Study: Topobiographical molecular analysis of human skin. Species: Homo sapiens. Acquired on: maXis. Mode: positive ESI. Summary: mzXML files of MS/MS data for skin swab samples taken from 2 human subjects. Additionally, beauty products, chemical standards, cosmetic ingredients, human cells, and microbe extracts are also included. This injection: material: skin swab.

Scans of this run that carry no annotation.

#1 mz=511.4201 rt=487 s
<mz>111.0763 210.1085 241.1580 242.1098 257.0144 264.7048 304.8087 325.1695 350.8205 357.2172 379.3169 385.3777 428.3474 429.3438 472.2378 479.3410 488.8203 491.4236 499.3691 506.9998 509.3826 509.6669</mz>
<h>20 21 30 22 24 28 19 26 34 24 20 23 100 46 19 19 22 42 19 23 23 23</h>

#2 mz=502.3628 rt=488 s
<mz>101.0383 107.0855 133.0887 193.1262 195.1265 197.1253 209.1149 227.1289 239.1488 321.8618 405.3557 406.3619 422.3849 441.3337 463.3541 465.3594 466.3633 481.7953 482.4196 489.4146 499.3648 500.3641</mz>
<h>8 8 16 10 13 8 9 11 22 9 100 28 10 10 9 17 17 8 8 48 14 15</h>

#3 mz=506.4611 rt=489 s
<mz>95.0852 109.1029 133.0839 160.1182 177.1144 179.1856 195.1177 196.2051 199.1345 239.1478 243.1566 327.2845 405.3569 406.3554 407.3600 427.3407 428.3424 465.3809 485.4633 489.4136 490.4169 491.4277</mz>
<h>11 8 13 8 9 10 8 9 8 30 10 9 19 23 9 64 18 9 8 100 43 13</h>

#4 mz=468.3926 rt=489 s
<mz>99.0477 107.9699 133.0871 151.1088 161.1311 179.1084 258.2302 338.1931 407.3199 434.8128 448.3403 449.3938 465.3589</mz>
<h>100 95 91 91 91 95 91 91 81 91 95 81 100</h>

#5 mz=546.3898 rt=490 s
<mz>117.0724 133.0881 175.1474 177.1157 236.2433 239.1469 248.1547 254.1031 271.2170 299.2971 343.3179 379.2007 433.3754 449.3846 450.3851 452.3781 466.4106 467.4132 467.7422 509.4049 513.1512 532.4767</mz>
<h>7 16 6 8 7 18 7 7 7 13 7 7 6 100 23 8 53 19 6 6 9 6</h>

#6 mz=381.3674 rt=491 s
<mz>105.0691 117.0705 119.0816 125.1311 133.1022 135.1177 141.1649 142.0805 145.1031 147.1185 159.1165 170.9914 171.1214 175.1526 185.1398 199.1442 228.8849 241.1918 261.2582 338.2607 339.1736 379.3195</mz>
<h>31 15 22 20 14 12 12 12 47 28 22 12 13 12 12 13 13 13 17 12 12 100</h>

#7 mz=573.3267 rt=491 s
<mz>93.0701 133.1146 144.9321 157.0462 177.1105 231.1374 248.9948 251.1327 283.2963 305.2531 355.2883 361.2695 425.3257 453.3512 455.3515 494.4448 495.4364 528.9852 536.4833 558.4720 570.2846 571.3707</mz>
<h>52 45 57 45 55 48 52 45 48 50 45 52 55 50 48 100 50 45 48 59 48 48</h>

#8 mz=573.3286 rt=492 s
<mz>107.0484 135.0437 142.9377 235.1596 264.1874 272.1673 279.1951 280.1893 283.2727 329.3197 361.2301 409.3682 411.3385 455.3726 494.4433 495.4425 510.9781 511.2029 528.4913 552.4947 553.5035 571.4109</mz>
<h>22 22 34 24 22 27 23 22 22 23 22 23 24 33 100 51 24 25 34 32 29 30</h>

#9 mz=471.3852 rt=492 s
<mz>107.0484 133.0882 166.1335 171.1057 183.1379 188.1265 199.9826 230.1650 232.9241 244.7682 258.1407 278.1496 347.2187</mz>
<h>89 82 100 74 93 100 70 70 82 74 89 100 56</h>

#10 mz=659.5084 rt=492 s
<mz>111.0742 111.1140 117.0930 133.0871 147.0284 227.1406 257.1673 263.0447 277.1955 311.3033 327.1945 337.1129 421.2522 492.1797 573.3061 650.9541 651.4514 651.4919 651.9691 653.9486 656.4817 657.5000</mz>
<h>56 44 43 89 39 50 39 41 41 41 44 46 65 43 100 70 41 44 48 43 54 48</h>

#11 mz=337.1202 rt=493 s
<mz>126.0897 269.9480 335.1967 335.2889</mz>
<h>95 86 100 95</h>

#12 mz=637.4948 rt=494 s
<mz>133.0858 134.0935 155.1064 177.1103 430.7965 457.3604 515.3923 516.3919 554.4574 559.4167 560.4203 595.3437 628.9518 629.4514 629.8188 629.9659 631.4303 634.3073 634.4296 634.9185 635.3056 635.4514</mz>
<h>24 12 11 26 13 11 50 24 20 100 35 18 34 15 12 13 16 43 14 11 28 39</h>
